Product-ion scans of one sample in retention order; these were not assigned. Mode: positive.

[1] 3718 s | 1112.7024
strong (>30%): 843.3933 899.4590 955.5203
medium (5-30%): 787.3334 1011.5833
weak (<5%): 186.1597 192.8402 245.0280 336.1141 403.2368 578.1338 999.4260

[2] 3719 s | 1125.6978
strong (>30%): 1067.7623 1108.0300
medium (5-30%): 542.3396 761.4458 817.7157 825.9922 837.0292 970.0199 1051.8420 1065.8970 1068.6255 1081.8363 1094.2249 1107.0496 1108.8616
weak (<5%): 603.3481 614.5137 856.5265 862.6963 924.9236 1036.0490 1087.6564

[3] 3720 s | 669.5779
strong (>30%): 651.6639 669.5851
medium (5-30%): 283.2241 633.6552 650.6493 652.5652
weak (<5%): 284.2202 311.2966 312.3090 385.2655 499.5725 545.5399 571.5079 606.6550 609.2880 611.4706 624.4519

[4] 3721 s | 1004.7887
strong (>30%): 624.5662 625.5863 986.8871
medium (5-30%): 402.3805 423.2134 430.5204 437.2532 464.4398 623.6327 723.5930 809.9175 810.9016 824.0115 836.7532 863.0057 886.9351 923.9141 942.0675 945.0710 946.7562 959.8955 988.1050

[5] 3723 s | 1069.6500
strong (>30%): 844.3989 845.4016 900.4611 901.4644 957.5278
medium (5-30%): 788.3350 789.3381 843.3975 956.5247 1013.5899
weak (<5%): 787.3287 899.4607 1012.5909

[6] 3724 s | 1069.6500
strong (>30%): 1013.6332
medium (5-30%): 957.6084 1012.7136
weak (<5%): 956.6604 1014.4244

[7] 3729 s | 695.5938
strong (>30%): 571.4630 597.6161 632.5950 650.4838 677.5813
medium (5-30%): 323.3459 355.2813 383.2966 403.2451 411.4085 445.5268 552.5468 583.3616 590.7666 595.5028 614.5920 635.4144 639.7686 651.4379 659.7239 660.5061 678.5168

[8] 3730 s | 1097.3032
strong (>30%): 607.6718 608.4608 1040.8468 1041.7812 1078.9655 1079.9882
medium (5-30%): 514.4160 577.7191 793.6057 815.5444 835.7988 857.6176 858.5125 909.8214 925.9989 984.0276 1009.0093 1037.7520 1040.1147 1051.9788 1054.3551 1080.8029

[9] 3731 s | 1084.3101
strong (>30%): 355.0692 371.1860 445.1793 1065.9330
medium (5-30%): 267.0045 281.0438 325.0591 341.0399 415.2079 429.1723 503.2061 519.2373 599.5440 600.5712 627.5665 651.8981 911.6367 1024.8760 1025.8057 1048.2366 1066.9529 1067.9078

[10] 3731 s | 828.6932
strong (>30%): 183.9836 687.6445 769.4824 785.6381 810.7175
medium (5-30%): 604.7158 605.5835 643.4968 645.6390 648.7277 685.5415 686.6666 705.6918 731.7809 770.5951 786.6030 798.5962 799.5248 809.9348 811.5680 819.5854 820.6016

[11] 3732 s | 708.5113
strong (>30%): 495.2668 551.3293 607.3924
medium (5-30%): 184.0736 663.4550
weak (<5%): 185.0775 186.0775 439.2047

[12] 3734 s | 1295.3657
strong (>30%): 1261.3511
medium (5-30%): 355.0488 356.1057 429.1365 503.1370 504.3616 964.0879 1021.5796 1058.0281 1245.4563 1260.0719 1260.7205 1278.8776 1279.8442
weak (<5%): 327.0352 428.0359 430.2045 673.7795 709.5656 836.0115 836.7233 1235.8881

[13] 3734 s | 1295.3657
strong (>30%): 1244.4128 1260.0817
medium (5-30%): 340.9423 356.0311 429.0815 445.0224 465.3691 503.1723 504.2840 550.0643 577.2297 687.2711 706.5691 974.2961 1258.4447 1260.7601
weak (<5%): 593.2100 800.2723

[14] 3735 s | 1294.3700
strong (>30%): 1258.4731 1259.3940
medium (5-30%): 281.1067 355.0380 429.1647 503.2085 577.1909 741.9297 979.5537 1243.3348 1276.0984
weak (<5%): 295.1003 415.2728 445.2450 763.4801 815.6849 906.1384 908.8005 980.3674 1020.4667 1054.1069 1278.3850

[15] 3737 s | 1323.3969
strong (>30%): 341.1454 355.0185 429.0779 503.2034 1261.3860
medium (5-30%): 265.0554 325.0298 328.0146 355.9335 357.1296 369.1780 371.0520 372.2451 430.2992 431.2269 445.0939 504.2444 505.1909 506.7718 521.1284 762.4733 815.2466

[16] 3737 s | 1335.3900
strong (>30%): 759.7432 817.2466 826.4694 947.7922 971.5703 1275.0627 1276.0764 1289.6805 1293.5948
medium (5-30%): 332.2433 860.8827

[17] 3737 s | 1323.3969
strong (>30%): 355.1272 429.0801 430.0842 445.1476 503.1494 504.0466 1259.4679 1260.4133
medium (5-30%): 266.9823 280.9980 324.9304 325.9090 340.9662 341.8078 356.0880 371.2433 446.3920 577.1257 803.3853 964.2954 1119.9542 1279.3076

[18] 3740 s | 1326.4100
strong (>30%): 341.0507 355.1109 356.0310 357.0177 429.1585 430.1650 431.0949 503.1757 505.1525 1262.6040 1263.2729
medium (5-30%): 281.1128 326.9738 342.0521 343.2500 358.0413 371.0646 432.1080 445.1770 504.1232 506.2600 1247.3241

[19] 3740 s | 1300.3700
strong (>30%): 1265.3311

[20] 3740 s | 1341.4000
strong (>30%): 896.2153 1191.2825 1281.3392 1323.1997 1325.3331
medium (5-30%): 564.2418 669.4133 731.2272 752.9126 762.6319 835.6127 836.8496 858.7938 894.0449 949.6179 1055.3180 1057.2742 1193.1814 1209.8793 1306.5546 1312.5576 1326.2612

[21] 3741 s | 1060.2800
strong (>30%): 269.0342 281.0193 283.0436 341.0656 343.0067 355.1448 356.1453 357.0251 358.0927 371.0571 372.0741 373.1381 374.1728 429.1318 430.1098 431.1955 433.2275 445.2021 446.1190 447.1104 461.3136 521.0054

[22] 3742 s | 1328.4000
strong (>30%): 355.0354 357.0643 431.0635 1265.3881
medium (5-30%): 327.0312 342.0115 343.0343 356.0825 358.0538 359.0214 372.2247 429.0942 430.1647 432.1103 433.1996 447.0517 448.1599 504.2611 505.2318 507.0857 1264.7538 1310.2440

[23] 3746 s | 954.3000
strong (>30%): 237.0795
medium (5-30%): 238.0808 239.0756
weak (<5%): 101.0044 117.0211 152.8938 189.1898 203.2437 210.8415 260.1572 269.9412 289.3621 333.7527 342.0682 469.4079 477.2780 502.0511 503.8662 533.7350 569.5920 753.5508 857.4385

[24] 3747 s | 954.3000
strong (>30%): 905.2826
medium (5-30%): 237.0256 904.4851
weak (<5%): 238.1593 239.1076 683.2812

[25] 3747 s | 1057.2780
strong (>30%): 281.1307 341.0157 342.0363 355.1511 356.0895 357.1826 371.1508 372.1926 429.0437 430.1365 431.1426 445.1149 446.1752 447.2054
medium (5-30%): 250.9200 267.0562 267.9766 282.0742 327.0457 343.0641 373.1791 521.3765

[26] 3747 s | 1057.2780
strong (>30%): 266.9803 341.0259 355.0335 356.0599 371.1043 429.1625 445.1786 519.1626
medium (5-30%): 249.0199 250.9114 265.0186 268.0772 281.0070 297.0209 324.9303 342.0486 372.0669 430.0767 446.1966 503.1548 520.2144 1039.0526

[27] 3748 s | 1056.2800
strong (>30%): 266.9243 281.0023 340.9557 355.0105 371.1076 429.0572 445.0614
medium (5-30%): 250.8458 297.0858 324.9543 503.0786 519.0450 1038.0695
weak (<5%): 249.0295 268.9679 284.9989 299.0135 326.9677 355.9481 415.0871 592.9873 1038.9041

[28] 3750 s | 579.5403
strong (>30%): 239.1441 267.2181
medium (5-30%): 123.0612 137.0443 151.0506 165.1042 221.1587 249.2040
weak (<5%): 125.0503 139.0509 153.0896 179.1161 193.1291 239.7627 295.1304 297.2155 323.2541 325.2967 561.5344

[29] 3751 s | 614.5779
strong (>30%): 313.2932 341.3299 579.5817 597.5410
medium (5-30%): 596.7418
weak (<5%): 264.3184 357.1156 359.0681 580.5072

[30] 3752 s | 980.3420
strong (>30%): 600.5717 903.3641
medium (5-30%): 237.0634 281.1017 313.3012 355.0838 429.1561 503.1886 599.5786 601.6985 834.7593 835.8918 837.1086 837.8838 856.6359 866.6294 895.7827 921.7781 944.8118 961.9899 962.9202
weak (<5%): 904.4518

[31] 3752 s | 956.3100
strong (>30%): 899.4576 900.4606
medium (5-30%): 788.3354 843.3947 844.3977
weak (<5%): 787.3318 823.4281 824.4293

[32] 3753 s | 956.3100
strong (>30%): 899.5824 900.5487
medium (5-30%): 907.4302
weak (<5%): 787.4459 843.4867 844.4979 901.3170

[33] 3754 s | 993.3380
strong (>30%): 493.4362 829.6660 869.7188 916.4019 933.5756 935.3480 948.2042 974.9099 975.8138
medium (5-30%): 390.3359 416.2607 603.6294 625.3983 629.5271 631.5741 711.1332 783.5277 809.6116 810.7174 811.8956 830.7604 977.1019

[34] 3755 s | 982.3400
strong (>30%): 835.6761 836.7565 905.2096
medium (5-30%): 280.9727 429.1932 601.6721 776.6078 777.7214 922.5751 923.4591 963.9529 964.9075
weak (<5%): 341.1328 415.3467 503.1182 534.9839 602.5891 683.3539 861.2303 921.8014 938.3777 950.6023

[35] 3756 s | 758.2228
strong (>30%): 149.0452 221.0847 225.0433 281.0518 299.0624 341.0186 355.0706 359.0294 415.0375
medium (5-30%): 167.0557 184.0736 239.0953 285.0102 326.9662 344.9769 429.0900 475.0046
weak (<5%): 147.0660 223.0636 400.9847 460.9527 503.1089

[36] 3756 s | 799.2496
strong (>30%): 183.9896
medium (5-30%): 657.6085 658.5931 739.5355 740.6871 755.6206 756.6194 780.6761 781.6707
weak (<5%): 571.4977 615.3203 616.7498

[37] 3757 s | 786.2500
strong (>30%): 183.9710 726.5597
medium (5-30%): 503.1469 601.5787 602.5785 644.6176 645.6577 727.5857 767.7904 768.6952
weak (<5%): 184.8381 281.0757 429.1130 577.3020 603.5781 643.6918 725.5759 743.4312

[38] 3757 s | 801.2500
strong (>30%): 184.0275 659.6560 660.7114
medium (5-30%): 185.0571 478.4273 638.8318 639.8269 659.0266 677.4977 741.7784 742.6715 757.6372 758.5763 782.6953 783.6956
weak (<5%): 346.1953 545.5385 604.9525 623.0805 676.6586 737.9901 760.1915

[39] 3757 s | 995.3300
strong (>30%): 389.3527 854.9241 874.8110 936.7032 937.7089 939.0372 977.7756
medium (5-30%): 291.2783 605.5419 607.5488 615.6522 669.4458 684.5947 713.8633 798.9429 810.8877 835.8212 838.6182 848.0936 932.9545 934.9412 935.9673

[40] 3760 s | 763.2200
strong (>30%): 183.9810
medium (5-30%): 280.9904 281.9859 282.9956 283.9838 285.0193 431.0941 432.0912 433.0663 434.1566 504.2285 505.1508 506.1240 507.0927 508.0720
weak (<5%): 185.1200 343.0551 345.0608 357.1006 418.0724 430.0841 745.9303

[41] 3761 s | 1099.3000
strong (>30%): 785.5703 788.2114 809.8447 964.1393 968.6917 1042.1238 1054.1023 1063.9482 1065.4158 1081.1835 1082.1259
medium (5-30%): 411.1929 561.6462 734.6541 789.8783 810.7915 857.8188 871.7697 995.0099 995.9875 1051.6403 1069.4824

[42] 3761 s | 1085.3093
strong (>30%): 280.9388 341.1432 355.1241 356.1182 357.1458 373.1455 429.1469 431.3269 446.1387 447.1555 461.2325 604.6078 605.5232 755.7559 835.8503 862.0162 1011.7355 1026.1252 1029.7573 1067.8514 1069.0767
medium (5-30%): 281.9473

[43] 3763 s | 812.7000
strong (>30%): 184.0369 627.5743 753.6573 794.7260
medium (5-30%): 632.7095 650.6953 671.8153 725.6543 752.6531 795.7616
weak (<5%): 185.0567 207.9937 605.7078 628.6785 714.7842 754.8109

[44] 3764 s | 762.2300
strong (>30%): 184.0053 281.0276 282.0117 282.9956 431.0892 505.1227 506.1068 507.1222
medium (5-30%): 184.8975 283.9805 284.9984 342.9578 343.9804 357.0559 417.0247 429.0679 430.0938 432.0786 433.0871 503.1611 504.1320 745.1243

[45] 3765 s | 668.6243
strong (>30%): 311.2896 605.5305 649.6511 650.6614 651.5722
medium (5-30%): 267.1165 283.2334 312.2554 339.2754 341.4109 369.2931 381.2947 409.2921 423.4057 493.5761 535.5491 551.5006 563.5482 569.5607 587.5536 623.6400 633.6645

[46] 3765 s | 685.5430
strong (>30%): 429.3467 597.5869
medium (5-30%): 405.3692 407.3797 430.1855 575.5901 666.7369 667.7380
weak (<5%): 303.2639 383.3657 598.5797 648.7241 649.7191

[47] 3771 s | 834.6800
strong (>30%): 776.6885
medium (5-30%): 652.6700 774.7021 775.6593 777.4076
weak (<5%): 446.4373 649.5801 747.6036

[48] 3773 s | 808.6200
strong (>30%): 389.3203 392.3166 420.3083
medium (5-30%): 417.3501 420.9544 667.6732 748.6379 749.5596 790.6918
weak (<5%): 184.0496 390.2669 623.5583

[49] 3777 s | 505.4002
strong (>30%): 460.3227 487.4103
medium (5-30%): 281.2224 282.1193 283.0529 341.2908 343.0919 411.3538 417.1404 431.4203 445.2828 447.2551 448.3631 449.4200 459.3586 461.0493 469.5210 488.3213 489.0923
weak (<5%): 352.2069 365.4360 405.4483

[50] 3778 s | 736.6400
strong (>30%): 184.0303
medium (5-30%): 185.0419 186.0809 612.6234 691.5283 718.7854
weak (<5%): 595.6661 673.6619 701.6924 719.7363

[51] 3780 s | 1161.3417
strong (>30%): 429.1490 1113.3226
medium (5-30%): 281.0030 327.1636 341.0318 355.0908 356.1338 357.0826 371.2336 430.0993 431.1252 503.1823 505.1280 1096.4033 1112.2198 1127.4401
weak (<5%): 447.1387 577.0596 653.2963 1021.5791 1111.0081 1125.4847

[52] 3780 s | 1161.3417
strong (>30%): 355.0457 429.0462 430.0771 1112.3037 1126.3561
medium (5-30%): 266.8687 281.1047 341.0148 342.0973 356.1331 371.1110 416.2203 445.2615 446.1782 503.1891 504.1630 520.2098 652.3217 1096.2968 1110.4531 1111.6079
weak (<5%): 578.1543

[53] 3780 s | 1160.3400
strong (>30%): 355.0133 429.0992 1111.3259 1125.3917
medium (5-30%): 266.9982 281.0371 340.9739 371.0083 445.1458 503.0923 1109.7385 1110.5894 1124.7231
weak (<5%): 325.1386 355.8944 429.9952 577.0255 651.1039 889.3762 999.0112 1142.0288 1142.7900

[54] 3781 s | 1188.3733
strong (>30%): 281.1339 341.0860 355.0755 356.1479 429.1285 430.1247 503.2059 1112.3208 1126.4657
medium (5-30%): 267.0330 282.0708 342.0907 372.1380 445.3038 504.2024 890.1945 1111.5465 1171.9675
weak (<5%): 251.1218 371.2726 651.0460 794.1222

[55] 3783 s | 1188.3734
strong (>30%): 355.0530 429.0477 503.0954 1111.2097 1125.1383
medium (5-30%): 266.9783 281.0101 324.9914 340.9608 371.1513 429.8230 445.1773 577.2842 651.2213 1095.2993 1110.4537 1170.3073
weak (<5%): 295.1387 415.0301 519.2039 750.5758 1125.7935

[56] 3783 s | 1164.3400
strong (>30%): 1114.3862 1115.3107 1129.2814
medium (5-30%): 269.0372 281.1662 282.1245 283.1034 342.0319 342.9763 355.0871 356.1195 357.0617 358.1328 429.1864 430.2227 431.1976 432.1747 505.2881 1099.1453
weak (<5%): 652.2006 907.8142 1146.9053

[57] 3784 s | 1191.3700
strong (>30%): 282.1290 355.1522 356.1198 357.1602 429.1819 430.1470 431.0981 432.1464 503.1095 504.2621 505.2322 1114.3362 1128.3625
medium (5-30%): 281.2974 324.9889 341.0846 342.0836 343.0016 371.1724 445.1400 506.2531 1112.9581

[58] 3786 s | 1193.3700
strong (>30%): 340.9766 343.0402 355.0187 355.9814 357.0241 358.1828 359.0642 373.1758 429.0777 430.2238 431.1058 432.1163 433.1805 506.2379 1116.2992 1130.3492
medium (5-30%): 341.9627 415.1647 504.2413 505.1370 654.5126 1141.0181

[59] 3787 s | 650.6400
strong (>30%): 632.6457
medium (5-30%): 594.4208 633.6393
weak (<5%): 605.6710 614.5272 630.7438

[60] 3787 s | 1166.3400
strong (>30%): 357.0700 1116.6686 1117.4581 1131.4061
medium (5-30%): 343.3172 355.1173 358.9870 416.2170 429.1845 430.0092 431.1639 432.1729 433.1862 504.3137 505.2785 506.1673 1101.2050 1136.8096

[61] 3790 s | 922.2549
strong (>30%): 236.9604
medium (5-30%): 206.9523 311.0876 355.0605 371.0387 385.1010 429.0392 445.0454 459.1176 503.0842
weak (<5%): 205.0891 237.7682 266.9372 280.9304 340.9734 519.0093 533.2131 607.2590 837.7372 863.6069 889.0590 903.8019

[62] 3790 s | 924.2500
strong (>30%): 237.0707 237.9933 239.0766
medium (5-30%): 207.1242 281.1254 311.1483 312.1076 313.1418 355.1266 371.1281 429.1565 445.2193 447.1438 459.2142 533.2551 864.6573 905.9641 906.9790
weak (<5%): 283.1139 430.2021 609.3694 863.4910

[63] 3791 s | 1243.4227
strong (>30%): 369.7415 515.8580 534.3550 536.7769 564.5400 660.7321 710.5800 800.9579 949.8098 1075.3788 1113.0063 1126.0000 1146.8971 1165.5656 1183.0782 1184.9924 1207.5433 1225.1439
medium (5-30%): 594.6454 636.4485 993.9718 1095.0497

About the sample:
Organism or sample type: Mus musculus
MS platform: LTQ Orbitrap Velos
This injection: time: 1 days; material: lung; method: lipidomics LC-MS/MS positive mode, LTQ Orbitrap Velos
Project: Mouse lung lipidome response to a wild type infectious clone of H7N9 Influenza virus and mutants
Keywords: omics, lipidomics, H7N9
